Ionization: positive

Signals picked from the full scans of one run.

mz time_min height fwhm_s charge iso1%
158.961 0.43 8.3e1 39 - -
109.999 0.70 7.5e2 3 - -
200.972 0.70 2.6e2 4 - -
114.988 0.70 1.9e2 4 - -
225.988 0.70 1.7e2 4 1 18
640.883 0.70 1.6e2 3 - -
413.882 0.70 1.4e2 4 - -
639.883 0.70 1.4e2 3 - -
268.949 0.70 1.2e2 3 - -
151.036 0.70 1.2e2 4 - -
641.876 0.70 1.2e2 3 - -
414.883 0.70 9.7e1 4 - -
415.877 0.70 9.0e1 3 - -
672.829 0.70 9.0e1 2 - -
270.948 0.70 7.5e1 3 - -
182.961 0.71 3.9e2 4 - -
112.006 0.71 2.8e2 4 - -
213.915 0.71 2.5e2 4 - -
184.961 0.71 1.6e2 4 - -
224.990 0.71 1.5e2 4 - -
382.930 0.71 1.5e2 3 - -
638.885 0.71 1.2e2 4 - -
183.964 0.71 1.2e2 4 - -
671.834 0.71 1.2e2 3 - -
214.916 0.71 1.1e2 3 - -
384.926 0.71 1.0e2 3 - -
231.926 0.71 9.8e1 4 - -
642.874 0.71 9.0e1 3 - -
140.961 0.72 2.7e2 5 - -
111.010 0.72 2.7e2 5 - -
254.942 0.72 2.3e2 4 - -
128.019 0.72 1.5e2 4 - -
112.968 0.72 8.8e1 4 - -
255.944 0.72 8.4e1 4 - -
320.866 0.75 5.1e2 2 - -
510.782 0.77 2.9e2 3 - -
190.913 0.77 2.2e2 3 - -
426.824 0.77 1.8e2 3 - -
678.701 0.77 1.4e2 3 - -
946.571 0.77 1.0e2 4 - -
998.566 0.77 9.1e1 2 - -
274.871 0.78 6.2e2 2 - -
528.755 0.78 3.0e2 3 - -
444.792 0.78 2.0e2 2 - -
610.719 0.78 2.0e2 3 - -
694.679 0.78 1.7e2 3 - -
276.872 0.78 1.5e2 3 - -
778.637 0.78 1.4e2 5 - -
864.601 0.78 1.1e2 3 - -
512.778 0.78 9.9e1 3 - -
1032.522 0.78 9.5e1 3 - -
530.750 0.78 7.4e1 4 - -
290.842 0.79 2.3e3 2 - -
206.879 0.79 1.5e3 2 - -
122.921 0.79 1.0e3 2 - -
542.727 0.79 8.7e2 2 1 9
292.846 0.79 8.1e2 3 - -
458.768 0.79 7.4e2 3 - -
526.755 0.79 6.0e2 3 - -
442.796 0.79 4.9e2 3 - -
460.767 0.79 3.7e2 3 - -
124.924 0.79 2.1e2 4 - -
358.836 0.79 2.0e2 3 - -
374.809 0.79 1.3e2 2 - -
780.633 0.79 1.3e2 3 - -
546.729 0.79 1.2e2 3 - -
291.851 0.79 1.2e2 3 - -
612.718 0.79 1.0e2 2 - -
1030.525 0.79 8.4e1 2 - -
208.884 0.79 4.5e2 4 - -
634.647 0.79 9.5e1 2 - -
212.849 0.81 5.0e2 2 - -
185.032 0.82 6.3e2 2 - -
222.030 0.82 1.6e2 2 - -
105.112 0.82 1.4e2 2 - -
147.074 0.83 8.0e2 4 - -
184.072 0.83 2.6e2 2 - -
174.894 0.83 2.4e2 3 - -
305.134 0.83 2.1e2 3 - -
134.045 0.83 1.4e2 2 - -
258.109 0.84 2.6e2 4 - -
130.044 0.85 5.8e2 3 - -
104.069 0.85 1.9e2 3 - -
186.016 0.85 8.1e1 3 - -
148.055 0.85 7.7e2 2 - -
102.054 0.85 1.9e2 4 - -
215.017 0.87 7.8e1 3 - -
219.025 0.88 2.1e2 4 - -
203.053 0.88 1.1e2 5 - -
455.113 0.89 5.7e2 3 - -
104.105 0.89 2.3e2 4 - -
147.073 0.92 1.6e2 4 - -
161.091 0.92 9.2e1 5 - -
111.045 0.92 9.2e1 2 - -
129.053 0.92 8.7e1 2 - -
490.177 0.93 2.4e2 6 - -
366.110 0.93 1.1e2 6 - -
543.128 0.94 1.1e3 3 1 20
325.111 0.94 7.9e2 3 1 16
127.037 0.94 4.5e2 3 - -
335.061 0.94 4.3e2 2 - -
343.122 0.94 3.4e2 3 - -
705.182 0.94 3.2e2 2 - -
145.049 0.94 3.1e2 3 - -
163.059 0.94 1.8e2 3 - -
527.155 0.94 1.6e2 4 - -
123.054 0.94 1.4e2 2 - -
523.184 0.94 1.4e2 2 - -
348.067 0.95 8.0e2 2 1 16
276.118 0.95 2.2e2 4 - -
505.177 0.95 2.0e2 3 - -
277.108 0.95 1.3e2 3 - -
707.208 0.96 1.4e2 4 - -
783.217 0.96 1.3e2 5 - -
261.039 0.96 1.2e2 4 1 10
279.046 0.96 1.2e2 5 - -
712.193 0.96 1.1e2 3 2 49
448.168 0.96 8.4e1 6 - -
558.085 0.96 7.4e1 3 - -
381.061 0.96 2.9e3 5 - -
365.102 0.96 6.9e2 8 - -
382.080 0.96 6.7e2 7 - -
383.079 0.96 5.4e2 7 1 17
723.193 0.96 2.7e2 5 - -
738.143 0.96 1.8e2 6 - -
1065.310 0.96 1.4e2 5 1 35
576.097 0.96 1.2e2 5 1 35
541.133 0.96 9.2e1 4 1 47
503.209 0.97 1.3e2 5 - -
476.162 0.97 9.5e1 5 1 24
739.157 0.97 8.8e1 3 - -
837.129 0.98 7.5e1 6 - -
460.201 0.99 1.8e2 3 - -
118.085 1.00 1.4e2 5 - -
396.035 1.00 9.1e1 9 - -
247.044 1.01 9.5e1 10 - -
118.085 1.29 1.7e2 4 - -
484.116 1.30 1.6e2 2 - -
219.098 1.30 8.5e1 3 - -
348.065 1.31 1.0e3 4 - -
349.073 1.31 1.6e2 2 - -
146.093 1.31 9.4e1 3 - -
277.031 1.31 9.3e1 4 - -
364.066 1.32 9.7e1 3 - -
161.091 1.32 9.6e1 2 - -
133.032 1.41 1.0e2 4 - -
150.058 1.43 1.6e2 5 - -
242.991 1.49 1.2e2 5 - -
113.023 1.49 8.7e1 2 - -
449.974 1.49 8.1e1 3 - -
169.013 1.50 1.8e2 4 - -
393.982 1.51 1.9e2 4 - -
129.017 1.51 1.8e2 4 - -
437.973 1.51 1.6e2 4 - -
139.002 1.51 1.5e2 4 1 11
438.978 1.51 9.9e1 4 - -
337.086 1.53 1.5e2 3 - -
130.050 1.61 7.6e1 6 1 7
165.052 1.75 3.0e2 10 - -
123.042 1.75 2.9e2 10 1 13
643.168 1.80 2.7e2 3 - -
322.081 1.81 4.7e2 4 1 19
130.048 1.81 1.1e2 4 - -
322.589 1.82 1.2e2 3 - -
332.133 1.83 3.2e2 3 - -
165.052 1.87 3.7e2 4 - -
147.042 1.87 9.1e1 3 - -
307.074 1.88 7.2e2 2 - -
613.157 1.88 7.1e2 4 1 29
182.077 1.88 5.6e2 3 1 15
484.114 1.88 2.4e2 3 - -
307.581 1.88 2.3e2 5 - -
136.074 1.88 2.0e2 3 1 8
355.074 1.88 1.4e2 3 - -
130.049 1.88 1.2e2 3 - -
666.062 1.88 8.9e1 4 - -
101.022 1.89 1.6e2 3 - -
289.972 1.89 9.7e1 3 - -
346.054 1.89 9.0e1 2 - -
170.044 1.93 9.0e1 3 - -
132.099 1.96 3.6e2 3 - -
348.070 1.96 2.6e2 3 - -
269.108 1.98 3.3e2 2 - -
136.061 1.98 2.8e2 4 - -
132.098 2.04 4.6e2 3 1 11
152.057 2.05 1.0e2 2 - -
346.114 2.11 1.4e2 2 - -
334.163 2.12 1.1e2 4 - -
229.156 2.16 1.1e2 4 - -
229.152 2.16 1.4e2 4 - -
374.109 2.37 7.5e1 3 - -
166.080 2.55 6.8e2 2 - -
167.090 2.55 1.2e2 3 - -
158.961 2.60 1.1e2 47 - -
281.153 2.66 1.3e2 3 - -
308.092 2.71 1.2e2 3 - -
404.146 2.77 1.3e2 8 - -
219.049 2.78 2.1e2 3 - -
158.961 2.84 1.0e2 19 - -
259.043 2.85 1.1e2 4 - -
203.138 2.85 7.6e1 2 - -
219.047 2.86 2.2e2 3 - -
474.169 2.93 3.8e2 4 - -
319.137 2.93 1.1e2 3 - -
501.119 3.06 1.6e2 3 1 23
448.190 3.14 4.2e2 3 - -
188.070 3.20 3.4e2 4 1 17
205.096 3.20 1.6e2 3 - -
561.241 3.26 1.9e2 3 1 33
581.138 3.60 4.9e3 3 - -
582.150 3.60 1.5e3 3 1 26
1161.281 3.60 1.3e2 3 1 57
563.136 3.60 1.1e2 2 - -
580.137 3.61 1.3e2 3 - -
613.141 3.61 1.2e2 3 - -
579.131 3.61 7.8e1 2 - -
436.172 3.64 8.1e1 12 - -
177.054 3.65 9.4e1 4 - -
467.119 3.66 1.0e2 4 - -
449.106 3.67 1.2e2 5 - -
408.178 3.76 1.3e2 3 - -
595.162 3.78 2.1e2 3 1 29
406.164 3.84 1.9e2 12 - -
634.060 3.86 8.1e1 4 - -
603.125 3.86 7.8e1 5 - -
581.140 3.86 4.4e3 7 1 32
580.137 3.86 1.2e2 7 - -
613.140 3.86 1.2e2 4 1 35
563.131 3.86 1.2e2 5 - -
1161.289 3.86 1.1e2 2 1 36
245.185 3.86 1.1e2 2 - -
565.146 3.89 4.0e3 3 1 31
612.161 3.92 3.3e3 4 1 25
664.071 3.92 2.2e2 4 - -
643.148 3.92 2.0e2 5 1 26
1221.313 3.92 1.9e2 3 - -
1274.217 3.92 1.2e2 3 1 92
449.106 3.93 3.0e2 3 1 29
610.149 3.93 2.9e2 4 - -
665.073 3.93 1.7e2 4 1 25
609.144 3.93 1.3e2 4 - -
633.143 3.94 1.2e2 4 - -
757.207 3.97 7.6e1 4 - -
595.161 4.00 3.4e2 3 1 29
337.053 4.02 1.5e2 5 - -
565.147 4.06 2.9e3 3 1 29
730.041 4.08 2.4e2 4 1 70
1068.095 4.08 1.1e2 4 - -
727.204 4.08 8.0e1 4 - -
340.071 4.08 8.0e2 4 - -
437.989 4.08 1.7e2 3 - -
341.080 4.08 1.5e2 3 - -
677.137 4.08 9.6e1 2 1 35
434.015 4.08 9.6e1 4 - -
1407.175 4.08 7.7e1 2 - -
449.096 4.12 2.4e3 3 - -
450.108 4.12 6.7e2 3 1 24
448.101 4.12 1.1e2 4 - -
773.187 4.15 9.8e1 3 1 39
565.141 4.16 4.9e3 3 - -
566.153 4.16 1.7e3 4 1 24
547.147 4.16 1.7e2 4 - -
587.133 4.16 9.8e1 5 - -
547.140 4.17 1.6e2 3 - -
236.181 4.25 3.6e2 3 - -
596.166 4.29 3.7e3 4 1 23
433.112 4.29 4.2e2 5 1 22
648.074 4.29 2.4e2 5 - -
649.079 4.29 1.8e2 4 - -
1242.231 4.29 1.7e2 3 1 90
617.147 4.30 1.5e2 3 1 38
480.219 4.34 4.6e2 3 1 28
757.189 4.39 7.1e3 3 1 34
179.069 4.39 1.0e2 2 - -
779.174 4.39 8.3e1 3 - -
787.206 4.41 3.7e3 3 1 35
1302.249 4.41 8.2e1 4 1 126
625.143 4.42 8.5e3 2 - -
626.177 4.42 3.6e3 3 1 24
678.086 4.43 2.2e2 4 1 64
647.158 4.43 1.4e2 3 1 33
480.220 4.46 3.4e2 4 1 30
771.218 4.50 9.4e1 3 - -
683.140 4.52 3.8e2 3 1 31
433.109 4.56 5.4e2 4 1 25
787.199 4.59 1.2e2 4 1 34
347.166 4.63 1.6e2 3 - -
339.068 4.64 4.1e2 4 - -
520.192 4.65 7.7e1 4 1 30
757.194 4.66 3.7e2 3 1 42
503.188 4.66 3.1e2 3 - -
311.129 4.66 1.1e2 3 - -
538.225 4.66 8.7e1 3 - -
147.042 4.68 2.3e2 4 - -
463.119 4.72 5.2e2 3 1 26
449.104 4.74 4.0e2 3 - -
339.074 4.74 1.9e2 3 - -
655.182 4.75 7.5e1 4 - -
321.060 4.77 1.4e2 4 - -
479.118 4.77 1.2e2 3 - -
823.201 4.84 8.2e1 3 - -
801.216 4.85 6.7e3 3 1 34
147.044 4.85 1.2e2 3 - -
741.198 4.86 5.0e3 3 1 36
331.078 4.86 8.2e2 3 - -
771.192 4.87 1.0e4 3 - -
772.212 4.87 3.7e3 4 1 27
494.137 4.88 1.6e2 4 1 31
793.189 4.88 1.3e2 4 - -
825.124 4.88 1.2e2 4 1 41
656.181 4.90 9.1e1 5 - -
655.183 4.91 2.8e2 3 1 34
347.075 4.98 1.1e2 3 1 16
671.186 4.99 1.3e2 4 1 41
639.187 5.03 1.4e3 3 1 33
609.177 5.07 1.1e2 4 1 40
347.077 5.09 9.3e1 3 - -
577.156 5.10 2.6e2 4 1 28
625.173 5.12 3.0e2 3 1 34
741.198 5.12 5.7e2 4 1 44
317.028 5.12 3.0e2 4 1 17
801.218 5.15 1.3e2 3 - -
771.210 5.17 5.8e2 4 1 39
130.966 5.18 7.5e1 81 - -
353.085 5.23 3.8e2 7 1 20
859.187 5.26 1.4e2 3 - -
493.116 5.29 4.2e3 3 - -
494.128 5.29 1.5e3 4 - -
985.256 5.29 1.2e3 3 1 50
495.139 5.29 3.8e2 3 1 21
1038.167 5.29 1.2e2 5 1 69
331.082 5.29 9.7e1 5 - -
588.077 5.29 8.3e1 5 - -
495.141 5.30 3.6e2 5 1 22
492.125 5.30 1.2e2 5 - -
592.054 5.30 7.8e1 5 - -
214.178 5.31 2.7e2 3 - -
463.121 5.33 3.0e2 3 1 24
719.214 5.46 7.9e1 3 - -
831.228 5.50 2.8e2 4 1 50
493.130 5.52 4.5e2 5 1 27
745.198 5.52 8.0e1 4 - -
689.204 5.53 6.4e2 4 1 35
659.201 5.63 2.1e2 4 - -
801.222 5.67 2.5e2 4 - -
689.203 5.71 7.3e2 4 1 36
411.036 5.78 2.6e2 5 - -
113.964 5.86 8.2e1 41 - -
113.964 6.74 7.8e1 47 - -
158.961 6.94 1.8e2 246 - -
130.967 6.98 9.4e1 105 - -
331.079 7.07 5.6e2 5 1 20
128.952 7.09 8.7e1 97 - -
527.153 7.09 1.6e2 5 1 29
275.199 7.15 4.3e2 5 1 22
293.211 7.15 2.6e2 5 - -
710.365 7.15 1.3e2 4 1 60
383.150 7.15 7.4e1 3 - -
364.134 7.15 2.0e2 6 - -
195.137 7.15 1.3e2 5 1 15
351.214 7.16 3.1e2 5 1 33
527.151 7.28 1.1e2 5 - -
195.137 7.57 1.5e2 6 - -
353.229 7.58 3.3e2 4 1 21
295.227 7.58 2.1e2 6 - -
714.396 7.58 1.1e2 4 1 71
277.217 7.59 1.3e2 6 - -
366.152 7.59 7.4e1 6 - -
161.130 7.67 3.0e2 7 1 19
482.230 7.67 2.6e2 5 1 45
179.139 7.68 4.6e2 6 - -
197.153 7.68 1.4e2 6 - -
279.092 7.68 1.4e2 5 - -
269.085 7.68 1.4e2 6 - -
238.065 7.69 1.5e2 7 - -
113.965 7.81 8.1e1 67 - -
549.304 7.92 1.9e2 8 - -
567.320 7.93 9.7e1 8 1 31
128.952 8.03 7.7e1 38 - -
130.967 8.13 8.5e1 119 - -
113.966 8.35 8.2e1 8 - -
128.953 8.45 7.6e1 11 - -
128.952 8.49 7.7e1 111 1 4
113.964 8.76 7.5e1 158 - -
158.961 9.04 1.6e2 81 - -
387.177 9.07 5.6e2 14 1 26
418.220 9.07 2.3e2 15 - -
409.161 9.07 2.2e2 14 1 27
353.267 10.24 1.0e2 7 - -
699.352 10.30 9.1e1 15 - -
353.271 10.32 8.3e1 5 - -
158.961 10.35 1.3e2 94 - -
353.268 10.46 2.0e2 20 1 28
699.354 10.47 1.8e2 19 1 42
694.398 10.47 9.9e1 21 1 29
730.282 10.48 7.6e1 20 - -
476.274 10.59 1.0e2 16 1 31
518.321 10.62 3.6e2 15 1 31
476.271 10.81 7.6e1 6 1 37
277.216 10.95 1.2e2 18 - -
